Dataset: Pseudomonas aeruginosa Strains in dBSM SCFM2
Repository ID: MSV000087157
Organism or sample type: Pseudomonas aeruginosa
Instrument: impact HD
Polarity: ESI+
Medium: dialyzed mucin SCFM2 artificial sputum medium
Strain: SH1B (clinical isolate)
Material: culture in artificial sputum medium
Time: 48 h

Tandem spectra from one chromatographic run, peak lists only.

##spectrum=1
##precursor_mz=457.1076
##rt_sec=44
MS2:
(72.0808 2)
(187.1050 2)
(210.0806 5)
(232.0620 14)
(248.0349 100)
(250.0327 15)
(250.1494 2)
(353.1596 2)
//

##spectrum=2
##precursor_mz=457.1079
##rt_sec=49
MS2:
(83.0600 3)
(211.0801 5)
(232.0637 11)
(248.0361 100)
(250.0363 14)
(343.1998 3)
//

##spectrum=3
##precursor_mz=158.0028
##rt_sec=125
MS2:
(63.9968 17)
(79.0207 100)
(80.0237 11)
(91.4797 5)
//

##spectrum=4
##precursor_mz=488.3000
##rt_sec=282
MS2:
(98.0223 2)
(129.0297 2)
(169.1007 3)
(278.9557 2)
(413.2705 14)
(470.2904 9)
(488.2961 100)
//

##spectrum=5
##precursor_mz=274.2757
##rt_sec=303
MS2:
(88.0756 16)
(128.9862 6)
(151.0979 5)
(256.2660 13)
(274.2740 100)
//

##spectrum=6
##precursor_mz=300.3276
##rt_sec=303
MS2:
(60.0798 4)
(95.0861 10)
(124.9898 5)
(183.1739 12)
(240.2309 73)
(300.3249 100)
//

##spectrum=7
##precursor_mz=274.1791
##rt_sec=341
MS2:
(98.9736 5)
(144.0421 15)
(159.0675 78)
(162.0568 18)
(173.0828 9)
(175.0639 24)
(186.0906 19)
(200.1097 6)
(232.0657 4)
(272.2002 5)
(274.1805 100)
//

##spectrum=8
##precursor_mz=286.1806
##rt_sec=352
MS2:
(89.0598 3)
(109.1051 3)
(132.0452 12)
(158.0599 13)
(172.0767 5)
(184.0766 37)
(186.0857 7)
(198.0920 53)
(212.1060 7)
(227.1289 7)
(286.1806 100)
//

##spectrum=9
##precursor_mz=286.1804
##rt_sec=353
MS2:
(70.0662 2)
(83.0854 2)
(144.0443 10)
(146.0580 3)
(154.0670 3)
(159.0668 30)
(172.0758 9)
(175.0632 11)
(184.0763 42)
(188.0691 6)
(198.0914 52)
(212.1063 7)
(226.1216 6)
(240.1351 7)
(286.1805 100)
//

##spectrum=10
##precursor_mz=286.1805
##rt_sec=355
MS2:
(103.0543 2)
(120.0466 2)
(132.0441 8)
(144.0445 10)
(145.0515 4)
(146.0601 3)
(156.0798 2)
(158.0594 19)
(159.0684 23)
(162.0564 8)
(163.0689 1)
(172.0760 14)
(174.0553 9)
(184.0759 43)
(188.0677 4)
(198.0911 66)
(202.0858 5)
(210.0910 3)
(212.1055 7)
(226.1228 12)
(240.1404 6)
(268.1722 2)
(286.1797 100)
//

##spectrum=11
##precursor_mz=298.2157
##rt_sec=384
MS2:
(85.0995 3)
(159.0683 34)
(172.0763 28)
(186.0877 8)
(200.1034 7)
(228.1453 3)
(298.2178 100)
//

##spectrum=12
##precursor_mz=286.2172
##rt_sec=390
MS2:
(130.0644 7)
(142.0688 4)
(146.0638 7)
(172.0766 26)
(175.0642 23)
(186.0551 14)
(269.2208 5)
(286.2159 100)
//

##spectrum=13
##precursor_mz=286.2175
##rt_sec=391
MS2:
(100.9918 4)
(135.0030 9)
(146.0617 8)
(159.0684 31)
(173.0780 9)
(188.0674 9)
(286.2169 100)
//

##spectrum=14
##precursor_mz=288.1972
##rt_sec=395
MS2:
(102.0922 6)
(136.9307 14)
(147.0685 7)
(165.0471 4)
(174.0557 5)
(175.0626 27)
(184.0656 3)
(188.0703 5)
(190.0844 3)
(286.2183 8)
(288.1964 100)
//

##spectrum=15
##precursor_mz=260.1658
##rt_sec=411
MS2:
(143.0710 5)
(175.0632 45)
(244.1209 6)
(260.1656 100)
//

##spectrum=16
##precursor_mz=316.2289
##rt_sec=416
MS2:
(120.0418 2)
(144.0432 5)
(159.0683 32)
(162.0533 13)
(172.0754 13)
(186.0926 9)
(200.1080 2)
(298.2160 5)
(316.2278 100)
//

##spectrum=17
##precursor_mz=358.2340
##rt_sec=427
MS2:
(186.2206 5)
(358.2346 100)
//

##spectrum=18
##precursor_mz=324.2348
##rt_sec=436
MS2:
(57.0693 5)
(159.0692 27)
(172.0748 70)
(184.0750 9)
(185.0856 9)
(186.2197 19)
(198.0913 32)
(210.0948 7)
(236.1389 4)
(265.0941 5)
(324.2321 100)
//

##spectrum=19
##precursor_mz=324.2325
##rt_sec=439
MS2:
(95.0845 6)
(112.9898 6)
(130.0615 6)
(159.0665 39)
(172.0752 64)
(185.0871 18)
(186.2245 17)
(198.0891 27)
(224.1030 5)
(324.2314 100)
//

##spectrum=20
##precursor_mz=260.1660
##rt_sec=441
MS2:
(101.9494 5)
(147.0679 12)
(175.0621 21)
(260.1642 100)
//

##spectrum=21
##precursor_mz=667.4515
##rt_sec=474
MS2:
(135.0006 14)
(160.0475 7)
(184.0734 100)
(188.0296 6)
(190.9378 6)
(195.0999 6)
(216.9449 8)
(232.1354 5)
(255.1214 5)
(283.2637 12)
(309.1704 7)
(382.8977 7)
(410.9498 6)
(667.4419 8)
//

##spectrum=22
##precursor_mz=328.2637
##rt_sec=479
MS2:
(159.0686 10)
(172.0755 5)
(188.0993 3)
(326.3809 7)
(328.2656 100)
//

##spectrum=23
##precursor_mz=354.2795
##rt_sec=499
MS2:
(61.0109 6)
(159.0691 12)
(172.0768 6)
(179.1056 4)
(354.2777 100)
//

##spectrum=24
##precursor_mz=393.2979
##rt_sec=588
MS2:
(97.0632 4)
(149.0239 100)
(150.0266 15)
(168.0373 8)
(393.2977 61)
//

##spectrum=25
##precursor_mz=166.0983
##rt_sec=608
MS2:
(107.0578 17)
(124.0866 100)
(125.0885 14)
//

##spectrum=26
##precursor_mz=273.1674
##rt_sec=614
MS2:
(96.0878 13)
(150.0646 6)
(230.1422 7)
(273.1663 100)
//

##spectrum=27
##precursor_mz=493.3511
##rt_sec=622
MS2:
(88.0269 8)
(127.1110 36)
(135.0012 35)
(191.1501 9)
(269.1363 9)
(287.1093 6)
(327.2523 63)
(349.2356 24)
(382.2417 6)
(428.2127 5)
(449.2457 5)
(455.3105 9)
(491.3230 11)
(493.3492 100)
//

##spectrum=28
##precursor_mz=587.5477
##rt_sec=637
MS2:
(135.0035 4)
(200.9540 1)
(212.1048 1)
(226.9528 1)
(232.9877 1)
(247.0174 1)
(257.0428 1)
(299.2529 1)
(315.0071 1)
(350.9379 1)
(435.0400 1)
(469.2491 1)
(519.2586 1)
(531.3047 1)
(544.3606 1)
(555.3699 1)
(585.2852 1)
(585.4766 1)
(587.5521 100)
//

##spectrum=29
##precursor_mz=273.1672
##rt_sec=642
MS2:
(88.0744 5)
(147.0125 5)
(159.0675 5)
(227.1211 4)
(254.2463 8)
(273.1678 100)
//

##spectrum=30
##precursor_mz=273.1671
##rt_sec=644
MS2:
(88.0762 5)
(102.0911 7)
(131.0626 5)
(186.0537 5)
(231.1229 5)
(256.2676 8)
(273.1689 100)
//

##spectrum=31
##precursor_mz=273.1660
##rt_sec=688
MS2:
(87.0455 5)
(102.0907 6)
(117.0331 7)
(189.1193 11)
(254.2472 7)
(273.1691 100)
//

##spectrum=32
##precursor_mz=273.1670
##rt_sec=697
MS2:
(100.0748 16)
(134.9984 9)
(190.0951 5)
(254.2474 10)
(273.1638 100)
//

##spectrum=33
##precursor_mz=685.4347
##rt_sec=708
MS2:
(90.9810 1)
(141.0547 1)
(200.9559 2)
(226.9531 1)
(244.9742 1)
(270.9826 1)
(325.1243 1)
(361.1739 1)
(405.2437 1)
(441.2147 1)
(537.3994 2)
(599.8892 1)
(617.5234 1)
(627.5694 1)
(649.4046 1)
(663.2996 1)
(673.7109 1)
(683.3591 2)
(683.5643 3)
(685.4393 100)
//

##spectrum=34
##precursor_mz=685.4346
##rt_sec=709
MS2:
(200.9531 1)
(683.5616 1)
(685.4398 100)
//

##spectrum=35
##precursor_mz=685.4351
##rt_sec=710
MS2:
(685.4403 100)
//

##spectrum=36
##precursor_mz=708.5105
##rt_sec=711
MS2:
(226.9537 2)
(439.2077 8)
(495.2703 50)
(551.3326 63)
(553.3363 5)
(607.3954 74)
(609.4044 6)
(643.5302 2)
(663.4583 100)
(664.4614 39)
//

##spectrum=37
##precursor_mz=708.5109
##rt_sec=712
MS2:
(383.1418 2)
(439.2038 13)
(440.2052 2)
(495.2653 65)
(551.3271 89)
(552.3306 37)
(553.3322 4)
(607.3897 97)
(608.3929 40)
(609.3983 11)
(643.5355 2)
(663.4520 100)
(664.4561 44)
(665.4595 8)
(706.4630 2)
(708.5072 3)
//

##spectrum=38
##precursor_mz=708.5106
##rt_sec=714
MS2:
(226.9486 3)
(383.1437 1)
(439.2015 9)
(495.2622 58)
(551.3242 73)
(552.3297 26)
(607.3876 90)
(608.3895 38)
(643.5186 2)
(663.4493 100)
(664.4531 42)
(665.4568 11)
(708.5076 4)
//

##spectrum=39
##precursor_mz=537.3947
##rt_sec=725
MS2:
(135.0018 2)
(158.9644 3)
(191.0243 2)
(200.9508 32)
(226.9538 3)
(240.9768 2)
(263.1561 2)
(283.2617 2)
(336.9279 4)
(439.2085 2)
(469.2061 2)
(497.2842 3)
(535.3307 2)
(537.3921 100)
//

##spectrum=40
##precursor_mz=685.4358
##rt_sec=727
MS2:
(135.0054 1)
(176.9958 1)
(216.9213 1)
(226.9510 3)
(270.9777 1)
(336.9260 2)
(372.0945 1)
(515.4806 1)
(604.8676 1)
(619.5402 1)
(651.4017 1)
(661.4040 1)
(682.7792 1)
(683.5787 2)
(685.4315 100)
//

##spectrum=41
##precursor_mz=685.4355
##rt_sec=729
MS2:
(135.0074 2)
(200.9519 3)
(286.0397 1)
(310.9320 1)
(398.1936 1)
(415.1071 1)
(552.4329 1)
(606.8945 1)
(619.5380 2)
(621.4223 2)
(667.4408 2)
(682.8109 1)
(683.4267 2)
(685.4368 100)
//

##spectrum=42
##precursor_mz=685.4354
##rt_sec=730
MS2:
(135.0047 2)
(200.9533 4)
(244.9780 2)
(297.0966 1)
(352.9004 1)
(370.8841 1)
(380.1308 1)
(438.9237 2)
(463.8952 1)
(523.4796 1)
(540.8752 1)
(620.3725 1)
(655.4549 1)
(683.4265 2)
(685.4314 100)
//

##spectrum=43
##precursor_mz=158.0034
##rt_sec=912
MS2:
(63.9976 21)
(79.0211 100)
(80.0238 6)
(116.9763 7)
(140.9642 7)
//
